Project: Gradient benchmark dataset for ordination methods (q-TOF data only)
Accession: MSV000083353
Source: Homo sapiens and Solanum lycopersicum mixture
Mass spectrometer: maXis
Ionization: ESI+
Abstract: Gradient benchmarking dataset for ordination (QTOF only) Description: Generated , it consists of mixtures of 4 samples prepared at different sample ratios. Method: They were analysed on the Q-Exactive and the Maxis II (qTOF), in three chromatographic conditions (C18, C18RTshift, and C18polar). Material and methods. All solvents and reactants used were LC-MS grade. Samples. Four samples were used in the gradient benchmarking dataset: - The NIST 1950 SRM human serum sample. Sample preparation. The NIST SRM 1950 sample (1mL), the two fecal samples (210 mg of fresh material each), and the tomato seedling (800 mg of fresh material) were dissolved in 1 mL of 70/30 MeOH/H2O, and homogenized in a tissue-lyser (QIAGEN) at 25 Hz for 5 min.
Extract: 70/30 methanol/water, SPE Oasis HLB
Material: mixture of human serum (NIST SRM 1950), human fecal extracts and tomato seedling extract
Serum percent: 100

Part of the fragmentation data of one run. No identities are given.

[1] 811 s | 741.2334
147.064 5
149.045 12
167.056 43
221.085 5
225.044 21
239.097 32
240.096 10
281.052 17
285.010 10
299.063 100
300.062 25
301.060 11
341.018 5
344.979 16
345.981 5
355.070 14
356.071 5
359.029 49
360.030 14
361.027 9
415.038 24
416.046 5
417.031 5
429.090 8
430.091 4

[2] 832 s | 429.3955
121.097 4
131.081 4
135.081 6
137.063 5
137.098 14
149.070 5
149.097 17
163.074 5
163.111 12
165.091 100
166.095 7
167.069 7
173.133 7
174.105 4
175.114 15
176.117 6
177.090 25
179.067 5
179.109 4
190.093 5
191.107 19
201.127 8
203.108 6
205.124 16
206.132 7
219.136 9
233.157 8
275.195 4

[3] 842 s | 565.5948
207.134 4
245.226 4
281.300 15
282.280 100
283.281 16
284.302 5
299.311 16
309.327 20
310.265 6
310.313 75
311.317 18
312.321 6
327.339 12

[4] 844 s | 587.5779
290.929 21
393.975 33
413.983 22
475.996 77
558.023 100
586.056 23

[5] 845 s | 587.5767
109.067 14
159.119 14
393.978 23
413.979 15
558.022 100
559.005 21
586.061 35

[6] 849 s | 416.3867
119.085 11
150.066 22
151.075 100
152.080 7
177.093 8
191.107 25

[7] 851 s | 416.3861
119.085 6
123.081 5
150.068 23
151.075 100
152.080 11
177.089 8
191.106 33
205.121 5

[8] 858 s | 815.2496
149.046 12
167.054 29
168.049 9
221.077 8
225.044 22
226.045 15
227.023 8
227.043 9
228.035 7
239.097 50
240.100 10
267.000 10
281.048 13
285.010 44
299.062 85
300.063 28
301.061 17
303.026 11
355.071 100
356.074 30
357.070 23
359.025 30
360.037 15
361.034 12
373.079 7
374.075 6
415.035 15
419.008 10

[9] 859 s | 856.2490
167.052 12
223.064 23
224.061 12
225.045 16
285.010 28
287.006 18
299.061 36
300.063 21
301.062 39
302.058 12
355.069 64
356.070 64
357.069 100
358.069 34
359.027 42
359.069 22
360.029 24
361.025 43
362.028 18
371.099 13
372.100 17
373.101 31
374.102 22
375.080 18
430.090 11
431.086 24
432.090 15
446.128 10

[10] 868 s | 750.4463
709.293 6
709.380 100
710.320 5
710.384 41
711.380 55
712.377 18

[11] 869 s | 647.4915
147.118 57
184.890 27
189.167 50
291.100 23
291.123 50
292.102 22
347.140 23
347.183 90
348.183 37
403.236 43
441.289 100
591.391 34

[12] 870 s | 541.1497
197.075 16
225.055 18
256.264 100
257.271 22
282.275 18
283.267 90
284.276 25
284.299 42
285.292 18
299.066 19
300.307 15
301.065 34
311.302 45
358.068 22

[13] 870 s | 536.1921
149.046 11
167.056 17
168.054 7
221.084 6
225.043 10
227.041 4
239.101 11
281.053 15
282.283 31
283.026 6
283.276 6
285.014 7
299.004 6
299.061 100
300.061 22
301.057 8
326.968 6
344.977 25
345.974 6
359.032 15
381.805 11
415.032 10
416.039 7

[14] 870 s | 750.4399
693.350 6
709.381 100
710.380 48
711.377 49
712.384 17

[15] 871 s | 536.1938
149.046 8
150.044 5
167.055 43
221.081 5
225.043 15
227.040 4
239.096 8
281.052 14
282.278 25
283.057 8
283.278 5
299.012 5
299.063 100
300.068 29
301.059 18
318.791 7
325.813 5
336.803 5
341.018 5
342.993 5
344.981 15
346.968 4
359.032 12
360.026 6
408.771 6
415.037 9
426.801 4
503.110 5

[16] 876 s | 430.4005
95.080 4
139.077 5
149.096 12
163.111 4
164.081 19
165.091 100
165.127 6
166.095 15
175.116 7
177.092 6
177.130 7
178.095 6
187.110 5
187.143 4
189.127 5
191.106 11
192.113 5
204.110 5
205.123 13
219.141 8
220.138 5
233.155 4

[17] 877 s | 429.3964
137.096 6
149.097 10
163.111 10
164.083 15
165.092 100
166.094 9
175.112 6
177.092 12
191.107 11
205.122 16
219.138 7

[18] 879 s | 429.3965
137.095 6
149.096 9
163.112 8
164.083 16
165.091 100
166.094 13
177.092 16
191.107 15
205.124 17
219.137 7

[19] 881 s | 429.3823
136.086 4
137.095 9
149.098 9
163.115 12
164.081 6
165.092 100
166.096 13
175.113 8
177.092 18
178.094 5
191.107 14
201.129 4
205.124 17
206.127 5
219.138 8

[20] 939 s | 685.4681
685.326 5
685.434 100

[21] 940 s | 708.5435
134.984 12
135.114 6
159.972 6
179.075 6
439.203 32
495.194 6
495.269 81
496.268 20
497.265 8
551.251 6
551.332 96
552.277 7
552.335 53
553.340 7
597.496 8
607.394 100
608.343 7
608.394 61
609.408 12
663.398 7
663.450 87
664.337 5
664.458 19
665.469 12

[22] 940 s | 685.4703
683.350 100

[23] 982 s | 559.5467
156.987 100
226.956 75
360.266 75

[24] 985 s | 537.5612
256.261 10
281.294 16
282.277 100
283.283 11
284.289 12
299.305 10
311.295 5
